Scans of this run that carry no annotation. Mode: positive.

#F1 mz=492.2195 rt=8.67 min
m/z = 143.1078; 168.7934; 171.1470; 172.0962; 177.0916; 180.0620; 184.8881; 194.9926; 217.0801; 233.0872; 233.1611; 239.1094; 252.1266; 254.0994; 255.1038; 258.1189; 261.1075; 262.1128; 263.9263; 293.2037; 337.1067; 338.1138; 347.1818; 348.0937; 351.2464; 360.7557; 363.2713; 365.1289; 376.2656; 379.3146; 379.3572; 433.3734; 433.9365; 449.0543; 490.4111; 490.4284
I = 8; 9; 8; 12; 10; 8; 11; 7; 9; 9; 9; 8; 9; 16; 22; 11; 100; 15; 8; 12; 9; 7; 11; 7; 7; 8; 11; 8; 8; 9; 10; 11; 9; 7; 9; 8

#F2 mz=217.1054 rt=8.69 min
m/z = 86.0592; 95.0820; 101.0569; 137.0325; 144.0631; 145.1006; 146.1683; 158.0804; 160.1151; 176.0992; 200.1456; 201.0721; 217.1057
I = 17; 12; 13; 3; 16; 14; 12; 23; 11; 16; 9; 9; 100

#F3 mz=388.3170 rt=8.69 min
m/z = 82.9468; 90.9765; 111.0814; 112.1253; 125.0794; 149.0202; 153.1263; 163.1940; 177.1021; 182.8955; 220.8652; 227.1318; 227.1647; 242.2059; 258.0932; 267.1075; 269.0640; 269.8636; 284.8170; 294.0485; 300.1449; 305.2157; 319.2498; 329.2523; 339.3651; 341.3788; 342.3162; 349.1812; 371.2264; 373.8051; 373.9127; 374.6589; 385.2854; 386.2929; 386.3359; 388.3174
I = 17; 16; 19; 24; 4; 15; 17; 11; 17; 13; 15; 13; 10; 16; 8; 14; 20; 12; 16; 7; 17; 11; 20; 8; 15; 10; 10; 17; 19; 4; 6; 8; 15; 12; 10; 100

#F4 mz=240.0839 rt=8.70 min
m/z = 80.9455; 83.0881; 87.0451; 95.0878; 97.1069; 99.0780; 105.0341; 106.0417; 125.9861; 133.0816; 150.9347; 152.0702; 153.0869; 158.0813; 163.0800; 163.1229; 164.0892; 172.0975; 173.0995; 181.0851; 194.0746; 205.1950; 223.0869; 223.1195; 223.1700; 224.1185; 225.1644; 240.0868
I = 17; 27; 37; 31; 25; 35; 59; 31; 21; 14; 3; 35; 20; 35; 48; 41; 31; 71; 18; 24; 11; 20; 26; 33; 22; 24; 33; 100

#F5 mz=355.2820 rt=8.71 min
m/z = 97.1050; 114.0514; 115.0942; 136.0684; 158.0788; 166.9900; 168.1611; 169.1939; 181.1172; 193.1534; 203.1807; 217.0759; 218.1230; 231.0770; 245.2290; 248.1080; 254.0970; 282.1134; 283.1830; 284.3016; 287.1346; 288.9297; 293.2580; 295.2327; 313.2850; 322.3085; 336.1519; 337.2806; 339.1828; 353.2200; 353.2911; 353.3546; 355.2793
I = 13; 9; 10; 6; 8; 12; 4; 14; 12; 13; 9; 13; 11; 20; 10; 12; 9; 9; 11; 15; 14; 9; 10; 8; 7; 11; 15; 7; 6; 11; 18; 28; 100

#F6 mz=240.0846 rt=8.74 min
m/z = 86.1035; 87.0496; 99.1176; 105.0306; 118.0933; 137.1349; 142.1556; 155.0834; 158.0825; 163.0772; 164.0801; 172.1002; 184.7852; 195.1035; 198.1255; 198.2263; 199.1034; 200.1259; 210.8323; 222.1050; 240.0861
I = 31; 41; 19; 76; 22; 27; 24; 32; 51; 74; 37; 99; 13; 29; 21; 18; 26; 24; 24; 21; 100

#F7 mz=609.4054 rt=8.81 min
m/z = 115.1113; 117.0992; 117.1186; 155.0561; 158.0737; 171.0557; 173.0952; 173.1501; 185.1391; 191.0892; 214.1557; 227.1346; 231.1942; 243.1718; 244.1745; 251.2178; 267.1537; 298.1055; 301.2125; 329.1942; 338.1243; 359.2764; 365.1306; 366.1406; 367.1363; 427.2976; 446.6933; 523.2961; 582.3916; 601.6589; 606.9249; 607.4265; 609.4072
I = 14; 7; 10; 10; 7; 8; 9; 13; 7; 8; 9; 7; 8; 8; 11; 7; 15; 8; 10; 8; 10; 7; 23; 14; 9; 7; 7; 7; 10; 8; 27; 26; 100

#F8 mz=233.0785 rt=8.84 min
m/z = 86.0961; 87.0469; 88.0496; 90.9802; 121.0280; 146.0625; 172.1005; 173.1053; 174.0775; 175.0337; 175.0995; 176.0848; 190.9079; 204.1566; 212.0117; 216.1102; 233.0788
I = 7; 10; 5; 5; 5; 2; 18; 6; 5; 5; 4; 6; 6; 6; 7; 6; 100

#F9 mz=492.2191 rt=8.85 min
m/z = 99.0918; 137.0580; 148.0830; 172.0952; 187.1194; 200.1258; 213.2148; 214.1477; 214.2612; 222.0841; 245.1292; 251.1202; 254.1016; 255.1025; 259.0937; 261.1101; 262.1171; 263.1159; 265.1516; 267.1561; 285.1770; 294.1131; 310.8333; 316.9553; 327.1522; 337.1526; 351.2646; 354.8921; 365.1338; 413.3214; 448.1611; 452.1769; 452.3968; 457.1114; 472.2613; 489.4643
I = 16; 13; 19; 48; 13; 14; 15; 24; 16; 24; 13; 18; 61; 28; 27; 100; 24; 29; 16; 26; 15; 15; 15; 14; 15; 20; 26; 17; 18; 18; 15; 14; 14; 15; 16; 15

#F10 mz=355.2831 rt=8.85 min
m/z = 118.0889; 124.0852; 126.1087; 146.0505; 149.1349; 165.1605; 177.1284; 217.0846; 220.0975; 230.1409; 250.1099; 251.2053; 264.0779; 279.2021; 283.2732; 292.2713; 295.2906; 309.1531; 309.2929; 311.1664; 313.3093; 314.2991; 317.1677; 320.2628; 331.3080; 337.2804; 338.3511; 339.1195; 351.8387; 353.1003; 353.3500; 355.2838
I = 21; 16; 11; 14; 16; 4; 18; 14; 14; 11; 12; 12; 10; 14; 10; 5; 13; 12; 3; 11; 10; 9; 9; 12; 9; 7; 17; 12; 6; 17; 57; 100

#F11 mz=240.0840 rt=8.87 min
m/z = 80.9455; 87.0432; 105.0335; 106.0396; 124.0432; 133.0999; 138.1052; 144.1036; 158.0815; 163.0769; 164.0816; 165.0891; 172.0955; 173.1059; 180.0778; 180.1525; 186.2177; 193.0788; 195.1035; 197.1500; 201.1397; 221.0898; 222.1228; 225.9915; 226.1231; 238.1203; 240.0861
I = 23; 20; 56; 20; 21; 20; 20; 16; 43; 100; 16; 28; 44; 35; 24; 16; 21; 30; 26; 17; 27; 23; 20; 20; 13; 13; 52

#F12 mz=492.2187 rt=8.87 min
m/z = 142.1437; 149.1010; 153.0524; 154.0650; 172.0954; 176.0875; 194.0801; 212.0320; 221.1430; 224.0708; 249.1488; 251.1283; 252.8625; 254.1003; 255.1168; 259.0933; 261.1095; 262.1142; 263.1257; 266.1011; 282.1301; 307.1011; 315.2234; 322.9084; 337.1126; 341.2649; 365.1530; 377.1761; 433.1992; 473.4375; 477.4518; 486.8202; 489.3678; 489.4554; 490.0850; 490.3237
I = 7; 11; 9; 9; 34; 10; 8; 8; 10; 8; 8; 13; 8; 9; 13; 9; 100; 12; 19; 10; 11; 9; 7; 7; 8; 7; 9; 7; 9; 9; 9; 7; 9; 8; 10; 7

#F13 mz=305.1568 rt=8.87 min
m/z = 136.0739; 143.0459; 151.0324; 162.1264; 162.9071; 168.1043; 180.0832; 182.0629; 184.1021; 203.9068; 217.1023; 220.0711; 233.0395; 270.8606; 271.2665; 273.0179; 280.1133; 280.8825; 288.1866; 303.1143; 303.1455; 305.1601
I = 25; 20; 43; 11; 15; 10; 12; 12; 19; 5; 22; 9; 12; 16; 20; 11; 21; 12; 14; 13; 23; 100

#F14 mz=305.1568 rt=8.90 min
m/z = 120.0763; 123.0488; 137.1001; 162.9097; 164.0893; 207.1219; 213.0843; 220.1037; 240.9699; 245.9925; 246.0330; 250.1384; 257.2220; 261.1783; 280.9126; 286.8148; 289.0887; 292.1968; 303.1284; 303.1803; 303.2287; 305.1595
I = 9; 11; 13; 8; 9; 8; 6; 8; 13; 9; 13; 10; 7; 11; 8; 10; 8; 11; 10; 11; 10; 100

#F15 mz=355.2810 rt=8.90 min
m/z = 81.0690; 114.0939; 176.1483; 187.1060; 194.0802; 209.0665; 211.1847; 218.0115; 254.1003; 259.1900; 284.2883; 289.0988; 294.1645; 298.1986; 298.2466; 309.2862; 311.3491; 313.3132; 315.0400; 318.1637; 320.2560; 332.3260; 332.8046; 337.1712; 337.2844; 338.3317; 353.1231; 353.2787; 353.3575; 355.2803
I = 16; 13; 8; 9; 16; 11; 12; 9; 15; 12; 13; 22; 3; 11; 6; 13; 8; 12; 11; 11; 5; 10; 12; 11; 16; 12; 9; 16; 15; 100

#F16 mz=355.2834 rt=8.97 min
m/z = 97.1011; 98.1029; 114.0642; 129.1027; 149.1302; 157.0856; 158.0839; 172.0951; 178.0958; 179.0868; 189.0720; 213.1976; 217.7503; 222.1881; 226.9552; 249.1960; 254.1067; 269.1392; 297.1045; 302.2429; 307.1188; 310.3046; 321.2602; 323.1195; 338.2894; 338.3442; 339.1932; 352.3465; 353.2054; 353.2764; 353.3495; 355.2819
I = 6; 11; 7; 10; 4; 6; 11; 3; 12; 8; 10; 8; 10; 9; 3; 10; 6; 6; 4; 8; 7; 11; 7; 9; 7; 8; 9; 5; 11; 12; 25; 100

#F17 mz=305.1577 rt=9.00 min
m/z = 132.9899; 150.1249; 170.0977; 173.0405; 175.8845; 192.0966; 207.1277; 220.0683; 226.8383; 238.0775; 245.1544; 248.0830; 249.1207; 255.9004; 258.0964; 263.1323; 277.0902; 286.1989; 291.8469; 295.3045; 303.1436; 303.2080; 305.1569
I = 9; 14; 8; 15; 10; 7; 14; 8; 5; 19; 10; 14; 11; 8; 1; 9; 6; 9; 5; 9; 17; 11; 100

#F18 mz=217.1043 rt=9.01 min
m/z = 80.9527; 82.9487; 101.0630; 125.0951; 148.9846; 150.9763; 158.0811; 158.1664; 161.0723; 161.0979; 173.1190; 188.1355; 199.1288; 201.0750; 201.1060; 208.7677; 217.1047
I = 14; 13; 10; 13; 11; 9; 22; 13; 9; 14; 13; 14; 12; 11; 10; 11; 100

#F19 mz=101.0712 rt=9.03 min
m/z = 100.0084; 100.8712; 101.0714
I = 57; 29; 100

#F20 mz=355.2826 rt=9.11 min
m/z = 80.9456; 83.0828; 99.0801; 135.1171; 143.1151; 148.0761; 162.1394; 165.1175; 197.0583; 213.2413; 217.0704; 219.0845; 240.9455; 241.0874; 310.3504; 311.1706; 311.2162; 313.3242; 314.3491; 320.2563; 327.2140; 331.3051; 337.2884; 341.2251; 353.1392; 353.1833; 353.2366; 353.3509; 355.2841
I = 22; 21; 21; 12; 18; 18; 18; 17; 18; 14; 17; 19; 6; 16; 22; 25; 20; 15; 18; 21; 18; 15; 19; 13; 11; 12; 21; 63; 100

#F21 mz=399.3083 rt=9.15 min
m/z = 87.0413; 107.0842; 107.9625; 123.0817; 125.0616; 161.0649; 163.0009; 167.0773; 172.0610; 172.0949; 187.1276; 190.9145; 191.0673; 199.1005; 200.8577; 231.0950; 253.8656; 254.0985; 254.1286; 258.1250; 261.1156; 263.1321; 265.1128; 268.1222; 297.1521; 305.1912; 323.3515; 352.3759; 353.3731; 358.2861; 359.1522; 365.0465; 379.3079; 380.3488; 383.3169; 399.3062
I = 41; 33; 28; 31; 41; 33; 22; 85; 41; 28; 34; 42; 43; 43; 23; 20; 30; 42; 31; 29; 26; 25; 31; 40; 42; 26; 23; 28; 34; 24; 29; 31; 39; 25; 39; 100

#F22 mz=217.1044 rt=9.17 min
m/z = 80.9490; 90.9727; 95.0645; 147.1000; 148.9893; 157.1004; 158.0788; 159.0953; 163.1152; 174.0960; 175.1048; 176.0717; 177.1232; 187.0950; 189.1375; 199.1123; 201.0297; 201.1199; 201.8170; 215.0856; 217.1052
I = 21; 20; 18; 18; 18; 13; 13; 19; 12; 14; 15; 18; 11; 11; 19; 18; 18; 13; 20; 14; 100

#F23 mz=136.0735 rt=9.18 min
m/z = 91.0561; 94.0605; 105.1019; 109.0768; 124.8993; 136.0774
I = 52; 56; 79; 100; 60; 97

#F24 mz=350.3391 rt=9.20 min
m/z = 95.0956; 100.0760; 117.0672; 119.0806; 129.1027; 142.1533; 151.0993; 151.1474; 161.1332; 179.0044; 182.1865; 184.0591; 204.0575; 207.2193; 217.0809; 224.1960; 227.0960; 230.1472; 231.7516; 233.0747; 235.2088; 247.1696; 247.2384; 264.1784; 265.1034; 268.0704; 283.1631; 290.1682; 292.1052; 307.0979; 307.1748; 309.1954; 311.1247; 313.0319; 333.2095; 350.3425
I = 17; 17; 22; 12; 17; 19; 23; 16; 16; 12; 14; 13; 14; 22; 19; 13; 19; 18; 15; 14; 14; 13; 17; 15; 16; 15; 16; 14; 14; 17; 17; 20; 19; 13; 17; 100

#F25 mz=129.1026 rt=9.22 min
m/z = 111.0543; 129.1022
I = 34; 100

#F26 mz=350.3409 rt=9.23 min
m/z = 85.1010; 95.0879; 97.1113; 104.0671; 107.0700; 112.1086; 137.1304; 151.0976; 156.1402; 158.9601; 199.1682; 199.2271; 213.1077; 216.9180; 217.0791; 240.0828; 242.1257; 282.1304; 283.9299; 284.9761; 293.9397; 302.2465; 303.3120; 304.2650; 306.3737; 307.8789; 308.3291; 311.6721; 321.3280; 333.1277; 333.1991; 333.3055; 336.3214; 348.0420; 348.3239; 350.3407
I = 14; 13; 22; 11; 18; 20; 11; 38; 12; 13; 11; 12; 15; 12; 13; 19; 14; 12; 16; 13; 11; 16; 22; 10; 18; 16; 20; 14; 19; 25; 20; 16; 15; 19; 14; 100

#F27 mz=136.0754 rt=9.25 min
m/z = 110.0696
I = 100

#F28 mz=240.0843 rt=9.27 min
m/z = 80.9491; 87.0471; 105.0328; 119.0590; 132.9992; 137.0653; 142.1676; 158.0801; 163.0745; 164.0775; 164.7956; 165.0791; 172.0982; 172.1838; 173.0991; 188.9190; 195.0816; 216.0112; 237.1307; 240.0854
I = 16; 33; 38; 22; 13; 13; 24; 47; 41; 16; 8; 21; 100; 6; 27; 7; 21; 19; 20; 71

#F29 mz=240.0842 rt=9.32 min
m/z = 87.0414; 89.0619; 103.0756; 105.0350; 123.0465; 141.0980; 153.0918; 157.1279; 158.0773; 159.0953; 163.0800; 172.0011; 172.0996; 173.0954; 174.0173; 198.2179; 208.0873; 223.1255; 225.1316; 226.7364
I = 46; 33; 35; 35; 40; 27; 27; 23; 35; 24; 94; 29; 100; 30; 33; 30; 40; 32; 23; 15

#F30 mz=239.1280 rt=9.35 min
m/z = 85.1009; 87.0414; 91.0581; 105.0327; 112.0895; 117.0972; 154.1193; 158.0807; 162.9324; 163.0735; 167.0542; 170.0847; 172.0972; 173.0942; 182.1193; 195.1202; 196.1408; 214.1332; 217.0085
I = 25; 14; 17; 14; 15; 13; 19; 25; 7; 100; 15; 5; 49; 15; 15; 22; 19; 17; 15

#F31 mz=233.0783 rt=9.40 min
m/z = 87.0450; 108.0905; 108.9894; 110.0777; 112.0851; 125.0837; 141.0764; 149.1007; 164.1730; 172.0958; 175.1282; 177.1150; 187.0866; 190.1064; 190.8994; 231.1129; 233.0797
I = 8; 7; 9; 5; 12; 11; 9; 7; 3; 30; 8; 11; 8; 6; 10; 6; 100

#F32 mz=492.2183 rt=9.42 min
m/z = 114.1404; 155.0485; 164.0839; 165.0888; 172.0963; 181.0928; 184.8876; 186.1143; 198.0273; 212.0549; 219.8319; 233.0726; 240.0506; 252.1355; 254.0995; 255.0949; 255.1132; 261.1093; 261.1427; 262.1119; 263.1142; 264.0872; 284.8008; 298.9778; 319.1284; 323.2510; 328.0118; 337.1131; 338.1057; 344.8622; 361.3593; 379.3602; 389.7896; 435.2742; 453.3186; 489.3011
I = 19; 11; 10; 11; 51; 11; 8; 16; 10; 16; 14; 9; 16; 9; 30; 10; 13; 100; 18; 21; 19; 11; 8; 12; 16; 10; 11; 24; 11; 10; 11; 12; 11; 10; 10; 9

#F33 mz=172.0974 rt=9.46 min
m/z = 87.0878; 94.1286; 98.0969; 100.1078; 112.0790; 112.0937; 113.0366; 113.0578; 114.0875; 172.0991
I = 70; 67; 100; 78; 62; 61; 58; 94; 84; 53

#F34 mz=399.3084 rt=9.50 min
m/z = 90.9764; 125.1304; 163.0770; 167.0772; 172.1000; 184.8823; 190.8995; 192.1074; 203.0586; 208.9138; 217.0757; 222.2322; 230.0835; 232.9027; 237.9299; 254.0972; 261.0783; 261.1082; 262.1202; 267.1625; 268.1122; 284.9386; 293.2441; 295.2050; 308.3005; 315.1913; 326.0310; 331.0416; 344.0174; 351.3464; 352.8424; 355.1504; 358.1617; 397.3509; 397.3826; 399.3104
I = 9; 14; 12; 8; 10; 16; 12; 7; 11; 12; 9; 15; 10; 7; 11; 17; 12; 16; 7; 13; 15; 9; 8; 11; 8; 14; 15; 8; 11; 7; 7; 9; 9; 9; 9; 100

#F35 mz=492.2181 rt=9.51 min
m/z = 133.0860; 167.9959; 172.0994; 172.1313; 206.0871; 218.9162; 233.0757; 254.1028; 254.1570; 255.1060; 261.1093; 262.1139; 263.9743; 265.1385; 282.1365; 291.0013; 291.1268; 318.7096; 322.1690; 322.2439; 326.8752; 352.7901; 357.0601; 365.1276; 367.3633; 374.2815; 383.3206; 391.0627; 395.4429; 398.8464; 403.2859; 423.1281; 432.3633; 451.8005; 490.3320; 490.4059
I = 9; 9; 15; 13; 11; 8; 8; 25; 8; 8; 100; 10; 10; 9; 20; 11; 8; 10; 8; 13; 9; 12; 8; 19; 10; 16; 8; 8; 11; 13; 14; 9; 8; 10; 9; 12

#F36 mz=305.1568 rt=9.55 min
m/z = 80.9473; 82.0223; 113.0557; 113.0747; 118.9743; 125.9772; 134.9991; 138.9055; 150.1078; 163.0722; 169.0440; 180.0993; 181.0798; 187.1169; 200.1260; 204.0631; 221.0131; 223.0959; 231.0922; 245.1451; 246.1422; 247.1507; 252.9259; 257.1232; 259.0858; 263.1517; 267.1889; 302.9138; 303.1457; 303.1819; 305.1557
I = 9; 11; 8; 10; 12; 12; 11; 5; 13; 8; 8; 10; 10; 9; 3; 10; 7; 7; 8; 15; 7; 5; 2; 9; 8; 8; 8; 5; 8; 10; 100

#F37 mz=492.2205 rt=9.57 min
m/z = 95.0820; 158.9703; 161.0121; 172.0980; 176.0955; 178.0931; 194.0831; 200.9453; 233.0549; 237.0081; 254.1028; 254.1384; 258.8061; 259.1004; 261.1122; 261.1430; 262.1143; 262.8937; 263.1227; 265.0872; 267.1532; 268.1224; 285.8212; 318.2206; 336.8063; 342.7763; 343.0157; 357.0532; 365.1342; 366.1353; 373.2404; 373.9129; 379.9305; 391.1616; 404.2374; 423.2433
I = 16; 16; 12; 30; 17; 16; 12; 12; 17; 15; 41; 12; 14; 12; 100; 12; 22; 13; 12; 16; 18; 14; 19; 13; 16; 13; 14; 13; 13; 12; 14; 16; 12; 14; 13; 13

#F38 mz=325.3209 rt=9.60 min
m/z = 80.9491; 84.0041; 90.9760; 99.0424; 123.0421; 125.1284; 129.1049; 133.0862; 143.1220; 157.1372; 158.9647; 162.1240; 164.0002; 172.0950; 173.1556; 186.1391; 189.1567; 190.9080; 193.0844; 196.2077; 200.0613; 201.1257; 211.0489; 216.9237; 223.0929; 231.2040; 234.1244; 248.0987; 256.0849; 267.1628; 279.1725; 289.1292; 323.1846; 323.2159; 323.3017; 325.3223
I = 22; 31; 47; 25; 28; 25; 20; 24; 26; 29; 23; 21; 30; 23; 24; 30; 26; 23; 20; 24; 29; 27; 25; 32; 21; 24; 32; 29; 23; 23; 20; 31; 26; 25; 23; 100

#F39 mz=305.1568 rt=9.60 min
m/z = 94.0630; 122.0144; 124.0343; 145.1102; 145.1270; 174.0174; 177.0704; 182.1194; 185.8788; 189.0583; 207.1190; 256.9988; 261.0980; 269.8669; 287.1448; 289.2577; 303.1243; 303.1357; 303.1514; 303.2357; 305.1590
I = 9; 6; 8; 3; 4; 8; 6; 7; 5; 3; 7; 11; 4; 7; 8; 6; 15; 7; 11; 9; 100

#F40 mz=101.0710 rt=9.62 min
m/z = 82.9379; 94.0169; 101.0717
I = 22; 13; 100

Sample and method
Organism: Homo sapiens
Instrument: maXis (Bruker Daltonics maXis series)
Preparation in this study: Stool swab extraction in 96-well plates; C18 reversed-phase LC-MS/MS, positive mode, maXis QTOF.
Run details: material: human stool
Data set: High/Low Biomass Swab/Extraction Study - C18-LC-MS/MS - Positive polarity
Keywords: HighBiomass, LowBiomass
